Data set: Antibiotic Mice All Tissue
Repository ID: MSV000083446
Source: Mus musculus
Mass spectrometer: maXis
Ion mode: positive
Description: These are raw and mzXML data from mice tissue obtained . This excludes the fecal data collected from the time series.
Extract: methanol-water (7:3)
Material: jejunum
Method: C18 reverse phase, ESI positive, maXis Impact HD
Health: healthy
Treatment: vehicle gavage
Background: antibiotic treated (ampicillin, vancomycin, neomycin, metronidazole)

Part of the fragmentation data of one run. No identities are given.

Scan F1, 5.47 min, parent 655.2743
93.0476 / 0.037; 119.0437 / 0.039; 120.0800 / 0.058; 127.0719 / 0.037
151.0726 / 0.038; 159.0883 / 0.045; 159.1205 / 0.049; 165.0849 / 0.068
169.1309 / 0.064; 177.0562 / 0.068; 185.1617 / 0.040; 217.1190 / 0.059
227.1526 / 0.044; 279.1931 / 0.040; 371.2003 / 0.039; 461.2644 / 0.073
479.2743 / 0.040; 655.2748 / 1.000

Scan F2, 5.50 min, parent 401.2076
95.0840 / 0.076; 99.0248 / 0.061; 116.0143 / 0.135; 139.0218 / 0.119
168.0419 / 0.060; 173.1279 / 0.075; 195.1242 / 0.060; 206.1844 / 0.113
222.1848 / 1.000; 223.1896 / 0.157; 238.1573 / 0.092; 239.1438 / 0.151
246.1873 / 0.077; 262.1797 / 0.296; 280.1724 / 0.337; 298.1899 / 0.064
308.1694 / 0.265; 365.3246 / 0.065

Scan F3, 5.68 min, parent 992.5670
116.0700 / 0.320; 117.0747 / 0.070; 229.1551 / 0.072; 230.1515 / 0.039
279.0982 / 0.038; 373.2126 / 0.183; 374.2205 / 0.069; 381.3055 / 0.133
429.3054 / 0.048; 475.1781 / 0.045; 482.3394 / 0.065; 488.2714 / 0.380
489.2721 / 0.096; 489.3054 / 0.070; 491.2918 / 0.041; 510.2550 / 1.000
511.2688 / 0.050; 528.2463 / 0.046

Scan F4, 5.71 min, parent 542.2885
86.0960 / 0.164; 136.0747 / 0.151; 143.1183 / 0.120; 147.1102 / 0.122
148.0047 / 0.188; 159.1191 / 0.144; 201.1190 / 0.229; 215.1768 / 0.152
253.1910 / 0.136; 278.1567 / 0.135; 279.1313 / 0.128; 331.2245 / 0.123
381.3228 / 0.153; 504.3104 / 0.423; 505.3069 / 0.179; 506.2585 / 0.138
506.3286 / 1.000; 507.3294 / 0.302

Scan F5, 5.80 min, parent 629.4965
95.0859 / 0.116; 109.1000 / 0.169; 121.1024 / 0.061; 123.1162 / 0.091
135.1156 / 0.086; 147.1162 / 0.062; 151.1470 / 0.063; 155.1068 / 0.058
161.1300 / 0.089; 173.1159 / 0.069; 179.1391 / 0.052; 243.2098 / 0.095
261.2214 / 0.314; 262.2246 / 0.066; 279.2305 / 1.000; 280.2334 / 0.227
297.2409 / 0.254; 611.4826 / 0.089

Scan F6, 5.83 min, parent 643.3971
120.0810 / 0.078; 136.0723 / 0.123; 147.1204 / 0.134; 166.0813 / 0.093
199.1787 / 0.273; 227.1717 / 1.000; 243.2165 / 0.117; 279.2331 / 0.164
293.1358 / 0.109; 326.2441 / 0.215; 337.2375 / 0.113; 345.2276 / 0.100
366.3219 / 0.088; 374.2115 / 0.101; 433.3456 / 0.086; 465.3005 / 0.122
469.3426 / 0.089; 554.2418 / 0.156

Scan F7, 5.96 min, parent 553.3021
111.1176 / 0.061; 141.0203 / 0.078; 151.0745 / 1.000; 152.0795 / 0.190
175.0764 / 0.280; 177.0914 / 0.100; 185.0916 / 0.056; 191.1069 / 0.329
192.0935 / 0.061; 201.1206 / 0.077; 205.1228 / 0.079; 216.0784 / 0.066
217.0839 / 0.294; 247.0904 / 0.085; 359.2575 / 0.171; 360.2627 / 0.059
443.2838 / 0.063; 536.2352 / 0.051

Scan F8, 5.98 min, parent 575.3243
104.1057 / 0.040; 110.0657 / 0.044; 116.0679 / 0.037; 158.0965 / 0.077
172.1142 / 0.109; 206.1016 / 0.112; 271.1791 / 1.000; 272.1725 / 0.087
273.1940 / 0.042; 283.2023 / 0.042; 299.1721 / 0.343; 300.1775 / 0.108
319.1782 / 0.175; 320.1867 / 0.069; 347.1743 / 0.073; 399.2507 / 0.162
400.2583 / 0.049; 559.2589 / 0.041

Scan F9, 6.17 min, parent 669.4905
93.0675 / 0.018; 104.1093 / 0.025; 115.0422 / 0.018; 115.0843 / 0.017
151.1119 / 0.037; 164.1558 / 0.023; 165.0890 / 0.043; 220.1007 / 0.019
220.2177 / 0.019; 233.1890 / 0.024; 239.1254 / 0.017; 279.2407 / 0.022
297.2508 / 0.018; 359.0647 / 0.020; 452.2137 / 0.018; 477.3171 / 0.022
622.0325 / 0.054; 669.4907 / 1.000

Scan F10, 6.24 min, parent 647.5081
121.1005 / 0.081; 123.1177 / 0.042; 134.1062 / 0.043; 162.1337 / 0.049
169.0417 / 0.052; 184.0786 / 0.138; 209.1353 / 0.046; 215.1700 / 0.043
261.2204 / 0.285; 268.1839 / 0.042; 279.2314 / 1.000; 280.2383 / 0.111
291.1887 / 0.043; 297.2362 / 0.169; 298.2451 / 0.056; 393.2059 / 0.049
439.3359 / 0.051; 589.0096 / 0.043

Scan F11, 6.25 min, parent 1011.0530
104.1083 / 0.070; 159.0974 / 0.041; 201.0883 / 0.074; 208.0508 / 0.048
261.1419 / 0.102; 302.1271 / 0.046; 356.1932 / 0.086; 400.2700 / 0.050
433.2250 / 0.120; 478.2787 / 0.043; 482.3275 / 0.045; 494.3244 / 1.000
495.3255 / 0.293; 516.3102 / 0.358; 517.3061 / 0.139; 529.2534 / 0.044
546.3176 / 0.045; 951.4833 / 0.085

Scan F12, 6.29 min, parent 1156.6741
337.2718 / 1.000; 338.2759 / 0.292; 355.2828 / 0.039; 478.2917 / 0.927
479.2939 / 0.194; 480.3108 / 0.046; 516.3099 / 0.047

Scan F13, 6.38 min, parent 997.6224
184.0372 / 0.037; 184.0727 / 0.918; 185.0769 / 0.036; 229.1555 / 0.070
478.2915 / 0.098; 479.2984 / 0.041; 482.3241 / 0.216; 520.3389 / 1.000
521.3419 / 0.307; 522.3500 / 0.065; 542.3127 / 0.043

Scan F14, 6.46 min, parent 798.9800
104.1076 / 1.000; 105.1070 / 0.063; 177.1654 / 0.040; 184.0572 / 0.048
184.0762 / 0.070; 483.0986 / 0.041; 483.2426 / 0.082; 502.3287 / 0.055
520.3397 / 0.246; 521.3358 / 0.055; 542.3223 / 0.869; 543.3342 / 0.162
544.3295 / 0.082; 558.3718 / 0.038; 566.3122 / 0.037

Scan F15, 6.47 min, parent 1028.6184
104.1057 / 0.046; 184.0728 / 0.100; 520.3387 / 1.000; 521.3418 / 0.262
522.3473 / 0.043

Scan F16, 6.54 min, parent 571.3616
86.0967 / 0.052; 124.9989 / 0.096; 145.1003 / 0.036; 177.0930 / 0.046
184.0734 / 1.000; 185.0771 / 0.104; 186.0737 / 0.047; 193.1291 / 0.059
216.0811 / 0.084; 217.0191 / 0.035; 217.0829 / 0.305; 218.0838 / 0.067
245.0754 / 0.039; 247.0952 / 0.141; 248.2016 / 0.039; 291.0881 / 0.087
399.2961 / 0.046; 496.3626 / 0.067

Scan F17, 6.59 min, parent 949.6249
184.0741 / 1.000; 185.0763 / 0.058; 478.3298 / 0.030; 496.3405 / 1.000
497.3450 / 0.288; 498.3448 / 0.069

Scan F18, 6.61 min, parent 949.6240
102.0531 / 0.051; 171.1118 / 0.056; 184.0385 / 0.050; 184.0729 / 1.000
187.0756 / 0.043; 263.1324 / 0.079; 313.2719 / 0.059; 383.3779 / 0.050
454.3011 / 0.068; 455.2914 / 0.049; 459.2643 / 0.044; 462.2737 / 0.048
480.2749 / 0.046; 496.3380 / 0.934; 497.3377 / 0.236; 498.2430 / 0.046
518.3063 / 0.047; 542.3319 / 0.056

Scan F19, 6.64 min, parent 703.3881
91.0583 / 0.044; 120.0747 / 0.053; 124.0896 / 0.046; 193.0948 / 0.049
196.1376 / 0.053; 211.1438 / 0.057; 247.1574 / 0.054; 266.2526 / 0.050
280.2650 / 0.064; 297.1517 / 0.050; 423.2782 / 0.045; 541.3092 / 0.078
542.3349 / 0.047; 566.3892 / 0.050; 590.2171 / 0.050; 701.3685 / 0.087
701.4653 / 0.056; 703.3900 / 1.000

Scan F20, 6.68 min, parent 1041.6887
104.1075 / 0.126; 184.0709 / 0.116; 496.3388 / 1.000; 497.3423 / 0.278
498.3463 / 0.049; 499.3431 / 0.035; 510.3595 / 0.040; 518.3317 / 0.032
546.3572 / 0.691; 547.3571 / 0.283; 548.3675 / 0.035; 649.4589 / 0.041
1041.6866 / 0.292

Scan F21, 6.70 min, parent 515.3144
104.1062 / 0.459; 146.9813 / 0.067; 313.2712 / 0.077; 459.2466 / 1.000
460.2516 / 0.060; 478.3307 / 0.054

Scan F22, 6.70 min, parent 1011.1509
104.1068 / 0.072; 496.3402 / 1.000; 497.3448 / 0.175; 518.3220 / 0.352
519.3267 / 0.083; 520.3342 / 0.036

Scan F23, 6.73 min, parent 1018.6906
86.0964 / 0.040; 104.1079 / 0.103; 184.0732 / 0.813; 185.0757 / 0.040
440.3206 / 0.063; 462.3066 / 0.041; 480.3149 / 0.078; 496.2675 / 0.061
496.3415 / 1.000; 497.3430 / 0.260; 498.3402 / 0.049; 510.3658 / 0.038
518.3200 / 0.156; 519.3207 / 0.093; 520.3311 / 0.077; 522.3552 / 0.646
523.3566 / 0.148; 1018.7018 / 0.162

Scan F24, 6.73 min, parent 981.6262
104.1083 / 0.097; 184.0716 / 0.178; 339.2897 / 0.045; 480.3090 / 0.072
496.3391 / 1.000; 497.3425 / 0.390; 498.3478 / 0.165; 499.3421 / 0.064
502.2866 / 0.184; 503.2893 / 0.045; 518.3224 / 0.087

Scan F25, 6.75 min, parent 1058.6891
184.0797 / 0.071; 216.0626 / 0.077; 339.2932 / 0.294; 340.2911 / 0.080
419.2582 / 0.051; 462.3029 / 0.152; 463.2946 / 0.068; 480.3117 / 1.000
481.3121 / 0.240; 482.3261 / 0.042; 496.3575 / 0.093; 518.3304 / 0.054
519.3214 / 0.033; 522.3644 / 0.041; 523.3498 / 0.032; 544.3393 / 0.084

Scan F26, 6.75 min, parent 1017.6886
104.1091 / 0.245; 184.0737 / 1.000; 199.0560 / 0.075; 313.2720 / 0.082
438.2961 / 0.560; 439.3010 / 0.173; 480.2935 / 0.105; 496.3396 / 0.626
497.3421 / 0.344; 502.2863 / 0.119; 518.3198 / 0.232; 522.3530 / 0.485
523.3674 / 0.298; 524.3635 / 0.080; 881.1621 / 0.073; 1014.6459 / 0.083
1015.1102 / 0.081; 1015.6106 / 0.076

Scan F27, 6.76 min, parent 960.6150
86.0956 / 0.049; 105.1089 / 0.050; 184.0742 / 0.260; 205.1650 / 0.043
216.0629 / 0.090; 339.2307 / 0.078; 339.2863 / 0.431; 438.3034 / 0.057
462.2964 / 0.213; 463.3010 / 0.044; 480.3074 / 1.000; 481.3099 / 0.247
498.3476 / 0.051; 518.3124 / 0.131; 519.3265 / 0.045; 522.3541 / 0.346
523.3538 / 0.060; 524.2777 / 0.044

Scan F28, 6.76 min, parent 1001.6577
184.0343 / 0.047; 184.0742 / 1.000; 299.1431 / 0.041; 313.2766 / 0.061
438.2962 / 0.091; 480.2598 / 0.042; 480.3155 / 0.042; 496.3469 / 0.078
502.2964 / 0.046; 504.3433 / 0.059; 518.3242 / 0.539; 519.3311 / 0.161
520.3395 / 0.171; 522.2741 / 0.042; 522.3574 / 0.815; 523.3595 / 0.256
544.3422 / 0.049; 545.3419 / 0.050

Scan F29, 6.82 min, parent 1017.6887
104.1067 / 0.124; 184.0715 / 0.197; 496.3381 / 0.905; 497.3437 / 0.215
498.3480 / 0.048; 504.3457 / 0.044; 510.3550 / 0.037; 522.2556 / 0.037
522.3546 / 1.000; 523.3597 / 0.227; 524.3676 / 0.065; 544.3459 / 0.064
1017.6848 / 0.317

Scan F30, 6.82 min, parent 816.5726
104.1071 / 0.253; 485.2626 / 0.376; 486.2683 / 0.090; 522.3506 / 0.031
544.3368 / 1.000; 545.3376 / 0.334; 546.3352 / 0.077

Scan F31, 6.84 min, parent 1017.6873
104.1067 / 0.137; 184.0747 / 0.164; 478.3313 / 0.042; 494.3212 / 0.031
496.3394 / 0.957; 497.3417 / 0.177; 504.3453 / 0.044; 522.3562 / 1.000
523.3586 / 0.230; 524.3568 / 0.050; 544.3386 / 0.075; 625.4684 / 0.031
1017.6941 / 0.399

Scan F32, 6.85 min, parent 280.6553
104.1083 / 0.253; 112.9908 / 0.188; 121.1011 / 0.066; 124.9990 / 0.073
131.0018 / 0.080; 135.1239 / 0.076; 136.9304 / 0.138; 149.0141 / 0.067
162.9490 / 0.148; 172.9527 / 0.106; 180.9620 / 0.106; 184.0730 / 1.000
190.9677 / 0.095; 210.9612 / 0.072; 216.9778 / 0.074; 228.9791 / 0.089
231.9778 / 0.062; 240.0989 / 0.079

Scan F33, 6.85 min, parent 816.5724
104.1063 / 0.317; 184.0736 / 0.037; 485.2057 / 0.035; 485.2617 / 0.330
486.2678 / 0.065; 487.2708 / 0.031; 522.3619 / 0.066; 544.3401 / 1.000
545.3458 / 0.266; 546.3449 / 0.067

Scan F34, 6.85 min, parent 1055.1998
496.3373 / 0.035; 522.3559 / 1.000; 523.3581 / 0.330; 524.3691 / 0.086
544.3331 / 0.386; 545.2854 / 0.036; 545.3295 / 0.037; 1038.6191 / 0.031
1043.7043 / 0.263; 1044.7061 / 0.211

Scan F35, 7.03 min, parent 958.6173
104.1051 / 0.113; 184.0765 / 0.181; 212.1088 / 0.047; 279.2315 / 0.056
297.2339 / 0.072; 298.2565 / 0.034; 315.2591 / 0.069; 508.3811 / 0.037
510.2947 / 0.059; 510.3577 / 1.000; 511.3607 / 0.307; 512.3624 / 0.064
513.3726 / 0.034; 518.3379 / 0.039; 532.3343 / 0.053; 570.3369 / 0.040
571.3529 / 0.042; 629.4892 / 0.038

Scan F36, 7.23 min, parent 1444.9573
353.3187 / 0.045; 407.1631 / 0.043; 465.3320 / 0.051; 482.3218 / 1.000
483.3240 / 0.189; 484.3221 / 0.074; 504.3112 / 0.100; 524.3947 / 0.048
536.3718 / 0.040; 556.3607 / 0.047; 963.6268 / 0.169; 964.6360 / 0.104

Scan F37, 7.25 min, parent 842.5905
146.9835 / 0.156; 487.2795 / 0.350; 488.2865 / 0.111; 544.3267 / 0.031
546.2833 / 0.048; 546.3561 / 1.000; 547.3618 / 0.201; 548.3581 / 0.060

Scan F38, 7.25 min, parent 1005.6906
110.0679 / 0.034; 184.0744 / 0.937; 353.2998 / 0.036; 482.3272 / 0.067
483.3382 / 0.031; 487.2864 / 0.042; 506.3628 / 0.052; 522.3633 / 0.068
524.3740 / 1.000; 525.2964 / 0.049; 525.3745 / 0.317; 526.2921 / 0.073
526.3826 / 0.101; 527.3736 / 0.036; 528.3190 / 0.061; 546.3586 / 0.115

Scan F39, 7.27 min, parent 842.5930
146.9824 / 0.205; 341.3037 / 0.051; 487.2799 / 0.462; 488.2867 / 0.082
544.3358 / 0.031; 546.2714 / 0.037; 546.3537 / 1.000; 547.3552 / 0.263
548.3526 / 0.033

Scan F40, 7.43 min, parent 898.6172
104.1086 / 0.354; 105.1149 / 0.086; 111.0648 / 0.053; 120.0807 / 0.038
187.1421 / 0.040; 282.2668 / 0.040; 401.0628 / 0.039; 487.2946 / 0.123
488.2913 / 0.074; 524.3786 / 0.041; 546.3511 / 1.000; 547.0374 / 0.042
547.3557 / 0.358; 548.3239 / 0.065; 548.3609 / 0.065; 598.2827 / 0.065

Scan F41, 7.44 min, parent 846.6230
86.0976 / 0.040; 104.1065 / 0.322; 487.2772 / 0.262; 488.2925 / 0.043
546.2482 / 0.038; 546.3550 / 1.000; 547.3602 / 0.224; 548.3568 / 0.070

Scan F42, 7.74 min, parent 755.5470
377.2669 / 0.111; 401.2675 / 1.000; 402.2707 / 0.251; 403.2722 / 0.034

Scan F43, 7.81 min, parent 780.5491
126.0229 / 0.280; 169.0265 / 0.102; 337.2025 / 0.155; 337.2487 / 0.170
338.2582 / 0.063; 355.2606 / 0.144; 377.2679 / 0.291; 378.2841 / 0.072
401.2755 / 0.103; 425.2628 / 0.067; 427.2817 / 1.000; 428.2917 / 0.143
462.2718 / 0.157; 463.2650 / 0.067; 464.2678 / 0.097; 480.2267 / 0.073
480.2785 / 0.287; 482.2841 / 0.061

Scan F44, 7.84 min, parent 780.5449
126.0225 / 0.550; 200.1483 / 0.069; 213.1729 / 0.071; 222.1213 / 0.064
319.2374 / 0.081; 337.2335 / 0.078; 337.2507 / 0.103; 355.2641 / 0.177
377.2668 / 0.569; 378.2716 / 0.132; 425.2543 / 0.067; 427.2822 / 1.000
428.2847 / 0.381; 462.2638 / 0.191; 463.2750 / 0.168; 480.2831 / 0.235
481.2864 / 0.163; 482.2905 / 0.132

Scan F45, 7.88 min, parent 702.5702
348.2884 / 1.000; 349.2908 / 0.161; 350.2985 / 0.037; 377.2666 / 0.396
378.2690 / 0.086; 379.2724 / 0.031

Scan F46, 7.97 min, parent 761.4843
104.1087 / 0.045; 184.0747 / 0.107; 219.2075 / 0.053; 337.2902 / 0.048
377.2660 / 0.293; 378.2688 / 0.260; 403.2774 / 0.322; 404.2715 / 0.127
428.1642 / 0.045; 482.2201 / 0.048; 664.4474 / 0.061; 665.4349 / 0.046
674.4139 / 0.045; 744.4836 / 0.056; 761.4855 / 1.000

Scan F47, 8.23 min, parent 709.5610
351.2435 / 0.049; 353.1793 / 0.031; 353.2674 / 1.000; 354.2707 / 0.177
379.2840 / 0.711; 380.2847 / 0.186; 381.2840 / 0.039

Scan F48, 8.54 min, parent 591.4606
104.1082 / 0.061; 184.0711 / 0.139; 293.1317 / 0.048; 293.2110 / 0.239
294.2113 / 0.098; 321.2422 / 0.279; 322.2416 / 0.057; 591.4615 / 1.000

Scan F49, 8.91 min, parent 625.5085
89.0610 / 0.033; 95.0693 / 0.033; 138.9816 / 0.035; 248.9754 / 0.032
269.9310 / 0.037; 285.9519 / 0.039; 393.9761 / 0.072; 413.9620 / 0.036
415.9761 / 0.037; 455.9919 / 0.043; 475.9937 / 0.067; 477.9992 / 0.074
540.0059 / 0.262; 541.0068 / 0.077; 558.0125 / 0.049; 621.9067 / 0.045
622.0312 / 1.000; 623.0353 / 0.365

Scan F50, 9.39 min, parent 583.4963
91.0600 / 0.040; 95.0848 / 0.060; 121.1026 / 0.066; 132.1041 / 0.032
161.1360 / 0.040; 217.1951 / 0.133; 235.2098 / 0.038; 253.2149 / 0.030
286.1298 / 0.228; 287.1354 / 0.049; 299.1379 / 1.000; 300.1409 / 0.113

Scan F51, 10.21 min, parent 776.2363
223.0647 / 0.382; 225.0480 / 0.122; 281.0522 / 0.123; 285.0074 / 0.098
299.0638 / 0.528; 300.0622 / 0.145; 301.0612 / 0.138; 341.0172 / 0.105
355.0710 / 1.000; 356.0714 / 0.455; 357.0693 / 0.215; 359.0345 / 0.297
371.1049 / 0.404; 372.0974 / 0.094; 373.0861 / 0.112; 429.0890 / 0.265
430.0952 / 0.140; 445.1234 / 0.122

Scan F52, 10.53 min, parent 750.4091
109.0950 / 0.035; 123.0981 / 0.045; 142.9366 / 0.048; 158.1308 / 0.045
164.9233 / 0.037; 218.9361 / 0.062; 347.1912 / 0.034; 429.2975 / 0.040
709.3895 / 1.000; 710.3015 / 0.043; 710.3890 / 0.324; 711.3848 / 0.490
712.3830 / 0.095; 713.3647 / 0.053

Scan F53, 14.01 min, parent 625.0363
393.9702 / 0.040; 475.9947 / 0.060; 477.9877 / 0.067; 540.0052 / 0.176
541.0092 / 0.039; 558.0149 / 0.053; 622.0295 / 1.000; 623.0330 / 0.280
